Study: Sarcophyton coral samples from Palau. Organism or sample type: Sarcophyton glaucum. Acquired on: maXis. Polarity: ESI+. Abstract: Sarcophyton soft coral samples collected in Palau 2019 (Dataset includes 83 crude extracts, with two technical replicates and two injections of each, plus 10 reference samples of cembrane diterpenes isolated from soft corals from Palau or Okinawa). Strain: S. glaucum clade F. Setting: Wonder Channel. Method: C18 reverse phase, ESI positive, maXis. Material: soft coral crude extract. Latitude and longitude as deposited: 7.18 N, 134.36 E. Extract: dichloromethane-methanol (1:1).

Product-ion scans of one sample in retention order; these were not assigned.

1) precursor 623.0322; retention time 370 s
strong (>30%): 623.0319 540.0042 477.9854
medium (5-30%): 558.0140 475.9909 455.9824 393.9652 413.9728 415.9668 541.0070 331.9452 351.9516 457.9802
weak (<5%): 289.9318 353.9488 373.9582

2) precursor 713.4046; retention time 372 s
strong (>30%): 713.4044 397.1929
medium (5-30%): 398.1961 339.1855 337.1697 353.2011

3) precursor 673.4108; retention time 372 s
strong (>30%): 353.2008 671.3937 355.1799 354.2049 673.4064
medium (5-30%): 613.3867 670.3826 339.1862 356.1850 341.2021 567.3846 595.3799 614.3950 340.1903 121.0772 135.0946 354.1682 357.1934

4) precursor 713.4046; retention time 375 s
strong (>30%): 713.4037 397.1924
medium (5-30%): 398.1965 355.2165 339.1842
weak (<5%): 353.2023 337.1700 632.4028 399.2010

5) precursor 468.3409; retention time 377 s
strong (>30%): 294.3051
medium (5-30%): 312.3166 295.3083 466.3251 154.9901 392.2862 448.3138
weak (<5%): 313.3195

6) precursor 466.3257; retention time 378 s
strong (>30%): 294.3050
medium (5-30%): 295.3087 312.3166 466.3250 313.3197 392.2874 154.9903 448.3140

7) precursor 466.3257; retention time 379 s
strong (>30%): 294.3053
medium (5-30%): 295.3088 312.3167 464.2316 466.3249 463.2378 448.3120 392.2855 313.3207 154.9903

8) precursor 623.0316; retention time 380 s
strong (>30%): 623.0325 540.0048 477.9859
medium (5-30%): 558.0161 393.9643 475.9911 455.9840 415.9674 413.9723 541.0078 331.9451 351.9524 289.9337 457.9789
weak (<5%): 478.9785

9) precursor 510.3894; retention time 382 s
strong (>30%): 104.0814 184.0556 510.3894
medium (5-30%): 124.9762 86.0688 105.0849 185.0588
weak (<5%): 166.0437

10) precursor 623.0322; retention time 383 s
strong (>30%): 623.0318 540.0045
medium (5-30%): 477.9864 558.0159 393.9637 475.9893 455.9839 413.9726 415.9664 331.9449 541.0067 351.9510
weak (<5%): 457.9815 289.9319 269.9247

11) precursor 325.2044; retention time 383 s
strong (>30%): 325.2044
medium (5-30%): 133.0767 107.0613 183.0994 169.0838 212.1412 105.0441 129.0460 143.0632 225.1493 145.0797 184.0542 135.0608 119.0593 185.1136 91.0276 269.2149 117.0439

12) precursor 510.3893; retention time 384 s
strong (>30%): 104.0814 184.0557 510.3897
medium (5-30%): 124.9770 86.0686 105.0851
weak (<5%): 185.0577 166.0431

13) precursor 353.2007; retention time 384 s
strong (>30%): 353.2011
weak (<5%): 171.1024 105.0432 119.0614 157.0803 145.0786 131.0648 95.0582 121.0788 147.0966 93.0427 180.1282 159.0549 173.0032 159.0997 161.1135 275.0861 129.0492

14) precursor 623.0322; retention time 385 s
strong (>30%): 623.0323 540.0043 477.9857
medium (5-30%): 558.0145 475.9899 393.9644 455.9830 413.9713 415.9673 331.9446 541.0065 289.9324 351.9513
weak (<5%): 457.9803 353.9469

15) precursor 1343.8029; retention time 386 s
strong (>30%): 683.3932 684.3965
medium (5-30%): 685.3995

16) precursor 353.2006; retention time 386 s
strong (>30%): 353.2003
weak (<5%): 143.0630 105.0427 119.0632 275.1157 145.0809 147.0949 95.0581 183.0965 189.1106 107.0595 129.0462 156.0725 91.0288 230.1233 122.0806 179.0187 199.1304

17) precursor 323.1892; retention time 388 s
strong (>30%): 323.1875
medium (5-30%): 109.0747 93.0420 119.0630 149.0753 121.0789 133.0759 107.0641
weak (<5%): 146.0821 209.1177 147.0951 109.0396 103.0311 183.1022 185.1127 145.0770 105.0457 175.1018

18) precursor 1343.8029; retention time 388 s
strong (>30%): 683.3929 684.3964
medium (5-30%): 685.3995

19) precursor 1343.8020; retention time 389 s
strong (>30%): 683.3935 684.3967
medium (5-30%): 685.4003

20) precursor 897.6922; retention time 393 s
strong (>30%): 317.2958
medium (5-30%): 93.0276 318.2997 75.0148 471.3249 395.3091
weak (<5%): 299.2831

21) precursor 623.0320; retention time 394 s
strong (>30%): 623.0317 540.0034
medium (5-30%): 477.9860 558.0161 475.9908 455.9828 393.9644 415.9674 413.9715 541.0076 331.9445 351.9521 289.9330
weak (<5%): 457.9787 291.9287 353.9480

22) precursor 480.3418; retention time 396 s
strong (>30%): 308.3216
medium (5-30%): 309.3250 326.3325 480.3416 154.9900 98.0699
weak (<5%): 327.3366

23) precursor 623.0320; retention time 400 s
strong (>30%): 623.0317 540.0041 477.9857
medium (5-30%): 558.0153 475.9909 393.9655 455.9834 413.9713 415.9681 541.0069 331.9464 351.9529 457.9804
weak (<5%): 289.9334 290.9153 559.0167

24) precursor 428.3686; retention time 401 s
strong (>30%): 85.0004 428.3683
medium (5-30%): 369.2924 144.0802 86.0038
weak (<5%): 267.2554 370.2972

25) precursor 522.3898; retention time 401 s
strong (>30%): 522.3894 184.0555 104.0813 240.0858 124.9764
medium (5-30%): 181.0076 86.0686 166.0433 185.0582
weak (<5%): 105.0855

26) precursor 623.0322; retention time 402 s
strong (>30%): 623.0316 540.0048
medium (5-30%): 477.9860 558.0154 475.9907 393.9642 455.9832 413.9713 415.9671 541.0063 331.9451 351.9529
weak (<5%): 457.9808 289.9325

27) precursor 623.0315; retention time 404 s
strong (>30%): 623.0321 540.0051
medium (5-30%): 477.9861 558.0156 475.9909 393.9650 455.9828 415.9673 413.9720 541.0063 331.9453 351.9514
weak (<5%): 289.9330 457.9800 478.9846 353.9479

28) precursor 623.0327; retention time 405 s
strong (>30%): 623.0315 540.0043
medium (5-30%): 477.9851 558.0146 475.9896 393.9646 455.9836 415.9671 331.9449 541.0068 413.9716 351.9523
weak (<5%): 323.1894 457.9775 289.9321

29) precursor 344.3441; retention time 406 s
strong (>30%): 344.3454 74.0299 149.0748
medium (5-30%): 145.0803 119.0614 159.0949 107.0607 161.0754 300.2246 175.0932 133.0776 159.0601 173.1131 283.1956 157.0795 105.0425 95.0593 109.0408

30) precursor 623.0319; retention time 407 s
strong (>30%): 623.0319 540.0038
medium (5-30%): 477.9862 325.2046 558.0155 323.1883 393.9636 475.9900 455.9824 415.9669 413.9711 541.0063 331.9440 457.9787
weak (<5%): 351.9540 289.9337

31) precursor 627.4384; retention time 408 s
strong (>30%): 325.2044 323.1898
medium (5-30%): 327.2205 326.2079 324.1931 624.0333

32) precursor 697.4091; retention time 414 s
strong (>30%): 697.4086 339.1853 381.1980
medium (5-30%): 637.3883 382.2004 638.3896 321.1736 340.1894 639.3960
weak (<5%): 380.1906 341.1956 593.3984 322.1781 594.3986 357.1977

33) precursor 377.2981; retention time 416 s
strong (>30%): 179.1248
medium (5-30%): 377.2982 180.1281 123.0568

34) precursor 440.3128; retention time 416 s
strong (>30%): 440.3117
medium (5-30%): 376.3117 152.0478 360.3167
weak (<5%): 377.3167 425.2886 166.0647 194.0970 85.0002 361.3183 362.2968 421.2624 125.0209 130.0061 236.1489 124.0143 222.1320 163.0771

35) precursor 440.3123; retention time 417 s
strong (>30%): 440.3119
medium (5-30%): 376.3112 152.0481 360.3160
weak (<5%): 377.3160 166.0641 425.2869 236.1471 222.1298 194.0972 361.3209 362.2972 264.1822 149.0610 124.0132 125.0218 130.0063 85.0007

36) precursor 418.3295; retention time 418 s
strong (>30%): 354.3287 336.3174
medium (5-30%): 355.3331 108.0225 337.3204

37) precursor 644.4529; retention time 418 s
strong (>30%): 644.4523 104.0814
medium (5-30%): 132.0795 520.5078 502.4959
weak (<5%): 264.2567 641.4168 521.5087 500.4808 642.4222 105.0843 280.2522 339.1839 518.4919 503.4995

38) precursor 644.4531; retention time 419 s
strong (>30%): 644.4528 104.0812
medium (5-30%): 132.0793 502.4959 520.5067 264.2564 641.4186
weak (<5%): 280.2522 518.4903 642.4223 500.4801 503.5008 105.0848 339.1848 521.5088 262.2405 325.2040

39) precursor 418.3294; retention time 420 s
strong (>30%): 354.3285 336.3164
medium (5-30%): 355.3311 337.3231 108.0223 399.2810 356.3399 400.2759
weak (<5%): 147.0960

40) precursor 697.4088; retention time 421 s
strong (>30%): 697.4096
medium (5-30%): 637.3872 339.1844 638.3926 381.1967 382.2046 593.3970 397.1917 639.3995
weak (<5%): 340.1886 338.1744 321.1732 695.4014 341.2006 355.1787 640.4005 396.2864 594.4021

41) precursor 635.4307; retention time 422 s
strong (>30%): 633.3857 339.1855 599.4071 571.4108 201.1121 121.0767 119.0617 147.0971 323.1898 159.0965 317.1631 617.4211 171.0992 183.0993 299.1903 107.0606 199.1303 197.1168

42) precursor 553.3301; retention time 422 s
strong (>30%): 211.1325 196.1068 553.3306 157.0804 339.1880 319.1933 263.1314 197.1097 171.0980 209.1174 121.0771 159.0976 195.0966 169.0835 223.1326 119.0613 181.0836 208.1070

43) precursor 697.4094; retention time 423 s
strong (>30%): 697.4092
medium (5-30%): 637.3872 339.1851 381.1965 638.3882 382.2039 340.1881 639.3997 321.1737 341.1982 695.3932 593.3936 338.1771 383.2099
weak (<5%): 337.1681 641.4040 640.3941 397.1927

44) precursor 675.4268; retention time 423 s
strong (>30%): 673.4099 357.1950 672.3960 357.2325 675.4197 355.1818 339.1848
medium (5-30%): 341.2023 299.1902 371.1774 343.2171 373.1910 340.1902 253.1830 358.2006 356.1816 358.2361 133.0788

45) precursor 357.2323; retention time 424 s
strong (>30%): 357.2312
medium (5-30%): 355.1829 133.0773 157.0799 355.2182 145.0798 183.1000 155.0654 253.1833 159.0967 173.1168 147.0937 143.0638 169.0828 119.0610 105.0438 355.1507 171.0965

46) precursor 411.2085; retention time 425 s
strong (>30%): 411.2080 351.1851
medium (5-30%): 352.1884 145.0788
weak (<5%): 161.0763

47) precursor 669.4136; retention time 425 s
strong (>30%): 669.4124 353.2007 339.1850
medium (5-30%): 354.2009 355.1810 367.1844 667.3937 340.1884 341.1989 355.2128
weak (<5%): 651.4011 357.1959 542.4929 667.5161 356.1858 373.1915 625.4196 383.1758

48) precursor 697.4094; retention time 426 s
strong (>30%): 367.1870 697.4078 381.1978 339.1854
medium (5-30%): 368.1910 637.3874 382.2006 321.1743 340.1876 639.3994 638.3900 373.2049 383.2118 341.1963 385.1957 369.1958 397.1921 371.1786

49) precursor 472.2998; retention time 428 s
strong (>30%): 472.3000 412.2769
medium (5-30%): 413.2791
weak (<5%): 315.2186 97.0014 375.2439 414.2846

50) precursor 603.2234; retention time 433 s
strong (>30%): 603.2239 527.2056 499.2082 498.2031 500.2156 528.2090
medium (5-30%): 529.2187 501.2238 544.2075 543.2007 526.1965 483.2127 545.2132 530.2194 520.2083 502.2296 484.1887 525.1924

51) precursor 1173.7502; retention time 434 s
strong (>30%): 683.3926 684.3965
medium (5-30%): 685.4003 513.3380 367.1796

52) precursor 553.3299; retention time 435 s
strong (>30%): 211.1321 553.3292 339.1837 171.0979 319.1969 169.0820 133.0790 196.1081 197.1150 157.0807 195.1002 121.0775 145.0795 209.1160 223.1329 181.0830 225.1488 121.0408

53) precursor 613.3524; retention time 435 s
strong (>30%): 553.3302 211.1325 554.3319 319.1971 157.0808 611.4114 149.0749 225.1479 171.0978 121.0778
medium (5-30%): 209.1156 145.0801 119.0614 223.1321 197.1156 233.1130 235.1321 143.0639

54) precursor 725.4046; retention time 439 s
strong (>30%): 367.1809 381.1969 725.4044
medium (5-30%): 368.1848 382.2007 321.1731

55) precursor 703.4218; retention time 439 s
strong (>30%): 179.0883 625.3889 703.4213 607.3751
medium (5-30%): 626.3907 643.4030 389.2039 151.0914 218.1511 203.1274 608.3831 701.4332 180.0918 644.4034 361.2074 407.2155 299.1911 163.0913

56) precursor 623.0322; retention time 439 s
strong (>30%): 623.0313 540.0038
medium (5-30%): 477.9858 558.0156 475.9897 393.9651 455.9831 413.9708 541.0067 415.9674 331.9441
weak (<5%): 351.9511 289.9315 457.9789

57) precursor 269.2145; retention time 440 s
strong (>30%): 133.0788 145.0801 269.2138 157.0806 171.0976 105.0437 119.0619 159.0964 173.1139 213.1478 161.1122 147.0960 131.0628 143.0641 199.1309 185.1141 107.0597 93.0428

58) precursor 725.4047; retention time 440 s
strong (>30%): 367.1803 381.1974 725.4041
medium (5-30%): 368.1845 382.2007 321.1722 722.5598 397.1913 665.3800 723.5712
weak (<5%): 723.4583 355.1789 369.1869

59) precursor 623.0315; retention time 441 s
strong (>30%): 623.0322 540.0043 477.9859
medium (5-30%): 558.0162 475.9895 393.9660 455.9835 413.9709 541.0070 415.9665 331.9462 351.9507
weak (<5%): 457.9794 353.9474 333.9415 289.9321

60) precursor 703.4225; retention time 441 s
strong (>30%): 700.3925 701.3984
medium (5-30%): 703.4244 179.0882 625.3876 341.1990 643.4070 389.2024 607.3786 339.1819 641.4111 385.1910 387.2027 355.1789 371.1759 385.2267 699.3847 357.1964

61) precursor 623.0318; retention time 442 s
strong (>30%): 623.0320 540.0038
medium (5-30%): 477.9852 558.0152 475.9896 393.9649 455.9824 415.9676 541.0087 413.9708 331.9445 351.9533 289.9314
weak (<5%): 457.9787 353.9466

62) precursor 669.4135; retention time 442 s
strong (>30%): 669.4124 353.2015
medium (5-30%): 339.1839 667.3976 354.2060
weak (<5%): 341.2009 355.1852 355.2119 340.1879 371.1767 338.1771 625.4247 351.1876 219.0846 367.1798 651.4041 337.1703 667.5058

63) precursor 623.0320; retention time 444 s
strong (>30%): 623.0316 540.0037 477.9861
medium (5-30%): 558.0151 475.9910 393.9641 455.9849 413.9724 541.0052 331.9446 415.9659 351.9518
weak (<5%): 289.9321 457.9792

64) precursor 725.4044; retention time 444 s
strong (>30%): 725.4043
medium (5-30%): 367.1812 397.1926 665.3824 666.3851 381.1968
weak (<5%): 368.1838 353.2013 398.1953 667.3892 321.1746 382.2009 354.2028 369.1887

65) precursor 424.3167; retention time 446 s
strong (>30%): 424.3166
medium (5-30%): 360.3164 136.0510
weak (<5%): 150.0678 361.3182 220.1522 409.2938 178.1023 206.1362 346.2990 290.2336 248.1850 169.0519 276.2209 137.0555 410.2979 422.2976

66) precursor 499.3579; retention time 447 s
strong (>30%): 499.3576
weak (<5%): 367.3127 497.3544 368.3108 485.3290 399.2041 147.0962 86.0702 95.0582 159.0974 440.2892 135.0610 135.0961 119.0662

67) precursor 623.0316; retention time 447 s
strong (>30%): 623.0314 540.0039
medium (5-30%): 477.9857 558.0153 475.9900 393.9653 455.9836 413.9711 415.9668 331.9462 541.0059 351.9533
weak (<5%): 289.9341 457.9801 353.9476

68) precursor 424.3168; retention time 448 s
strong (>30%): 424.3162
medium (5-30%): 360.3161 136.0510 150.0681
weak (<5%): 220.1525 409.2915 361.3199 206.1363 178.1022 422.3015 248.1848 346.2997 109.0239 290.2329 137.0552 276.2185 410.3013 358.3011

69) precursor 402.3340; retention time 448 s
strong (>30%): 338.3333
medium (5-30%): 339.3365 108.0224

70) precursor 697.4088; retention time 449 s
strong (>30%): 697.4084 367.1809 353.2012
medium (5-30%): 368.1841 354.2047

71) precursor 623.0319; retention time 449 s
strong (>30%): 623.0318 540.0042
medium (5-30%): 477.9855 558.0150 475.9894 393.9641 455.9833 415.9665 413.9707 541.0071 331.9443 351.9520
weak (<5%): 457.9795 289.9329

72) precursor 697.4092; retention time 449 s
strong (>30%): 697.4089 367.1812 353.2011
medium (5-30%): 368.1839 354.2050

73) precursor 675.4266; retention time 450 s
strong (>30%): 179.0886 625.3903 643.4008
medium (5-30%): 626.3920 299.1897 151.0908 385.2312 673.4114 675.4260 218.1502 407.2178 203.1279 341.1999 389.2023 644.4037 343.2173 607.3835 293.1789

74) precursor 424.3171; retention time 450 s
strong (>30%): 424.3168
medium (5-30%): 360.3142 136.0509 150.0683
weak (<5%): 361.3195 409.2920 422.3032 137.0570 133.0795 248.1916 220.1518 173.0778 161.0773 165.0956 325.1955 159.0946 97.0729 145.0770
